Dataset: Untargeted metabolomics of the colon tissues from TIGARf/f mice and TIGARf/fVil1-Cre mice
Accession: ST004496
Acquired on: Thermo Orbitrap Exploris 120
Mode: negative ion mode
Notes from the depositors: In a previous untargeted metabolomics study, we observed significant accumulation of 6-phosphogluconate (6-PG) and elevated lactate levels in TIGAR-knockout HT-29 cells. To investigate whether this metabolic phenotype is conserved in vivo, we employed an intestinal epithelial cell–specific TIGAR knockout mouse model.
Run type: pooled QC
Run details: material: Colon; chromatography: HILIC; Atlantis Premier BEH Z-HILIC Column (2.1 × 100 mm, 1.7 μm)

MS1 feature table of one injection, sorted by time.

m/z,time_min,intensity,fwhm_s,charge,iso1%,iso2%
754.9732,4.75,5.9e4,3,-,-,-
221.1547,4.75,3.3e4,15,-,-,-
161.0455,4.75,9.4e4,5,-,-,-
304.9792,4.75,2.4e4,11,-,-,-
110.0360,4.76,2.6e4,4,-,-,-
497.0651,4.76,2.5e4,25,-,-,-
254.2207,4.76,2.4e4,9,-,-,-
730.9290,4.76,3.3e4,9,-,-,-
425.9643,4.77,2.8e4,18,-,-,-
800.0107,4.77,2.5e4,15,-,-,-
141.0204,4.77,2.4e4,2,-,-,-
93.0094,4.77,2.4e4,3,-,-,-
715.0382,4.77,2.3e4,6,-,-,-
119.9470,4.77,2.2e5,7,-,-,-
78.9590,4.78,1.2e5,8,-,-,-
228.9691,4.78,3.1e4,5,-,-,-
135.0313,4.78,6.4e4,2,-,-,-
487.9774,4.78,2.3e4,4,-,-,-
856.9667,4.79,2.3e4,6,-,-,-
729.9408,4.79,2.3e4,4,-,-,-
569.8975,4.79,2.2e4,6,-,-,-
801.9828,4.80,2.6e4,31,-,-,-
171.0276,4.80,2.5e4,17,-,-,-
126.9051,4.80,2.7e5,2,-,-,-
368.9763,4.80,3.8e4,7,-,-,-
141.0205,4.81,2.6e4,4,-,-,-
114.9206,4.81,2.5e4,16,-,-,-
119.9470,4.81,2.1e5,8,-,-,-
133.0143,4.81,1.6e5,25,-,-,-
417.1259,4.81,2.3e4,6,-,-,-
762.9605,4.82,2.4e4,4,-,-,-
442.9922,4.82,2.3e4,5,-,-,-
128.0354,4.82,4.2e5,3,-,-,-
135.0313,4.82,5.8e4,2,-,-,-
93.0094,4.82,2.3e4,5,-,-,-
154.9474,4.83,1.4e5,7,-,-,-
625.9556,4.83,2.7e4,2,-,-,-
122.0248,4.83,2.2e4,3,-,-,-
116.9725,4.83,2.0e5,7,-,-,-
111.0200,4.83,1.5e5,2,-,-,-
556.9812,4.84,3.0e4,37,-,-,-
141.0133,4.84,2.9e4,5,-,-,-
271.9737,4.84,2.9e4,3,-,-,-
688.9441,4.84,2.5e4,5,-,-,-
135.0313,4.84,5.7e4,3,-,-,-
320.9971,4.84,2.6e4,11,-,-,-
224.0234,4.84,2.6e4,34,-,-,-
757.9478,4.84,2.4e4,12,-,-,-
141.0206,4.85,2.7e4,2,-,-,-
548.9566,4.85,2.5e4,5,-,-,-
657.9999,4.85,2.7e4,22,-,-,-
411.9904,4.85,2.5e4,9,-,-,-
662.9455,4.85,2.4e4,20,-,-,-
307.9976,4.86,1.1e5,91,-,-,-
128.0354,4.86,4.2e5,4,-,-,-
115.9207,4.86,2.4e4,8,-,-,-
155.9470,4.87,2.5e4,16,-,-,-
796.9584,4.87,2.4e4,19,-,-,-
413.0356,4.87,2.3e4,5,-,-,-
715.0383,4.87,2.3e4,13,-,-,-
236.1054,4.87,2.3e4,16,-,-,-
649.0092,4.88,4.4e4,19,-,-,-
365.9557,4.88,3.6e4,38,-,-,-
320.9712,4.88,3.0e4,8,-,-,-
116.9725,4.88,2.1e5,1,-,-,-
298.1297,4.88,2.6e4,26,-,-,-
596.9164,4.88,2.5e4,6,-,-,-
672.9448,4.88,2.3e4,2,-,-,-
136.8918,4.89,1.4e5,1,-,-,-
118.9269,4.89,3.2e4,32,-,-,-
817.9573,4.89,2.4e4,4,-,-,-
134.8949,4.89,3.5e5,1,-,-,-
608.9909,4.89,3.1e4,14,-,-,-
225.9945,4.90,1.4e5,90,-,-,-
511.9961,4.90,4.0e4,33,-,-,-
580.9425,4.90,2.8e4,21,-,-,-
135.0313,4.91,5.8e4,4,-,-,-
103.9567,4.91,2.6e4,6,-,-,-
413.9614,4.92,5.7e4,44,-,-,-
89.0226,4.92,2.3e4,15,-,-,-
221.1547,4.92,2.3e4,2,-,-,-
126.9051,4.93,2.6e5,8,-,-,-
484.9771,4.93,2.4e4,25,-,-,-
179.0561,4.93,3.9e5,8,-,-,-
201.9501,4.93,2.3e4,3,-,-,-
119.9470,4.94,2.2e5,5,-,-,-
555.9734,4.94,2.9e4,6,-,-,-
554.0072,4.94,6.6e4,41,-,-,-
130.0874,4.95,1.6e5,6,-,-,-
836.9759,4.95,3.1e4,18,-,-,-
250.1449,4.95,2.8e4,4,-,-,-
511.9388,4.95,2.6e4,12,-,-,-
472.0037,4.96,8.0e4,74,-,-,-
282.9757,4.96,3.4e4,11,-,-,-
165.0193,4.96,2.9e4,18,-,-,-
133.0143,4.96,1.9e5,8,-,-,-
135.0313,4.96,5.9e4,2,-,-,-
508.9643,4.96,4.5e4,22,-,-,-
696.9313,4.96,2.6e4,4,-,-,-
630.9598,4.97,3.8e4,21,-,-,-
128.0354,4.97,4.3e5,11,-,-,-
134.8948,4.97,4.0e5,2,-,-,-
120.0316,4.97,1.8e5,5,-,-,-
390.0002,4.97,1.1e5,88,-,-,-
117.9287,4.97,9.7e4,131,-,-,-
331.9588,4.97,5.9e4,33,-,-,-
203.0740,4.97,2.8e4,2,-,-,-
132.8679,4.97,2.7e4,6,-,-,-
141.0133,4.98,2.6e4,8,-,-,-
80.0016,4.98,2.6e4,17,-,-,-
154.9474,4.99,1.4e5,13,-,-,-
675.9449,4.99,4.0e4,37,-,-,-
794.9660,4.99,2.3e4,11,-,-,-
146.9697,4.99,2.9e4,4,-,-,-
127.0013,4.99,2.3e4,8,-,-,-
741.9739,5.00,4.6e4,4,-,-,-
485.0028,5.00,3.4e4,11,-,-,-
85.0043,5.00,3.0e5,7,-,-,-
635.9265,5.00,2.9e4,24,-,-,-
93.0094,5.00,2.5e4,2,-,-,-
231.9435,5.00,2.3e4,2,-,-,-
120.0316,5.01,1.9e5,6,-,-,-
111.0200,5.01,1.8e5,25,-,-,-
159.9654,5.01,2.3e4,25,-,-,-
575.9969,5.01,2.6e4,23,-,-,-
648.9259,5.02,4.4e4,36,-,-,-
474.9780,5.02,2.6e4,32,-,-,-
529.9621,5.02,2.3e4,8,-,-,-
304.2363,5.02,2.7e4,18,-,-,-
200.9727,5.02,2.5e4,2,-,-,-
286.9738,5.02,2.4e4,15,-,-,-
122.0247,5.02,2.3e4,12,-,-,-
116.9725,5.02,2.0e5,5,-,-,-
429.9928,5.02,3.1e4,37,-,-,-
402.9737,5.02,2.5e4,10,-,-,-
717.9292,5.02,2.3e4,3,-,-,-
203.0231,5.03,2.3e5,7,-,-,-
823.9774,5.03,2.3e4,4,-,-,-
133.0143,5.03,2.4e5,8,-,-,-
468.9457,5.03,4.2e4,18,-,-,-
330.9602,5.03,3.0e4,10,-,-,-
119.9470,5.04,2.0e5,1,-,-,-
577.9681,5.04,6.5e4,36,-,-,-
146.9621,5.04,2.9e4,13,-,-,-
114.0561,5.04,1.8e5,15,-,-,-
836.9762,5.04,2.7e4,11,-,-,-
402.9997,5.05,3.6e4,19,-,-,-
617.9603,5.05,3.4e4,4,-,-,-
135.0312,5.06,4.4e4,1,-,-,-
214.0486,5.06,1.5e5,2,-,-,-
308.9783,5.06,3.3e4,14,-,-,-
296.0517,5.06,2.9e4,2,-,-,-
662.9456,5.06,2.6e4,15,-,-,-
347.9895,5.07,3.4e4,24,-,-,-
114.0561,5.07,2.0e5,9,-,-,-
262.9551,5.07,4.3e4,4,-,-,-
179.0561,5.07,4.1e5,8,-,-,-
553.9235,5.07,3.3e4,22,-,-,-
116.9725,5.08,2.0e5,1,-,-,-
166.9937,5.08,3.8e4,10,-,-,-
119.9470,5.08,2.2e5,3,-,-,-
328.9843,5.08,1.0e5,90,-,-,-
135.0313,5.08,6.2e4,2,-,-,-
130.0874,5.09,1.6e5,11,-,-,-
442.9922,5.09,2.9e4,2,-,-,-
527.9701,5.09,2.3e4,20,-,-,-
203.0740,5.10,2.5e4,2,-,-,-
715.0383,5.11,2.7e4,5,-,-,-
320.9971,5.11,2.4e4,9,-,-,-
405.9742,5.11,2.3e4,32,-,-,-
211.0013,5.12,4.6e4,10,-,-,-
329.0619,5.12,3.4e4,10,-,-,-
176.9811,5.12,2.4e4,17,-,-,-
203.0231,5.12,2.1e5,18,-,-,-
119.9470,5.12,1.9e5,2,-,-,-
135.0312,5.12,6.0e4,2,-,-,-
133.0143,5.13,2.2e5,4,-,-,-
566.9231,5.13,4.1e4,4,-,-,-
269.2487,5.13,2.7e4,10,-,-,-
680.9572,5.13,2.6e4,4,-,-,-
471.9201,5.14,2.4e4,10,-,-,-
85.0043,5.14,3.5e5,3,-,-,-
146.9621,5.14,2.9e4,3,-,-,-
128.0354,5.15,4.4e5,5,-,-,-
448.0171,5.15,3.2e4,10,-,-,-
681.0271,5.15,2.3e4,11,-,-,-
366.0139,5.15,2.3e4,6,-,-,-
517.0209,5.16,3.4e4,10,-,-,-
599.0242,5.16,3.4e4,6,-,-,-
179.0561,5.16,4.0e5,4,-,-,-
435.0176,5.16,5.1e4,8,-,-,-
417.1259,5.16,3.8e4,19,-,-,-
146.9698,5.16,3.6e4,11,-,-,-
133.0143,5.16,2.5e5,4,-,-,-
328.0585,5.17,2.7e5,11,-,-,-
272.0888,5.17,5.6e4,12,-,-,-
135.0312,5.17,5.1e4,2,-,-,-
678.0527,5.17,4.3e4,8,-,-,-
760.0553,5.17,2.4e4,5,-,-,-
596.0498,5.17,5.4e4,8,-,-,-
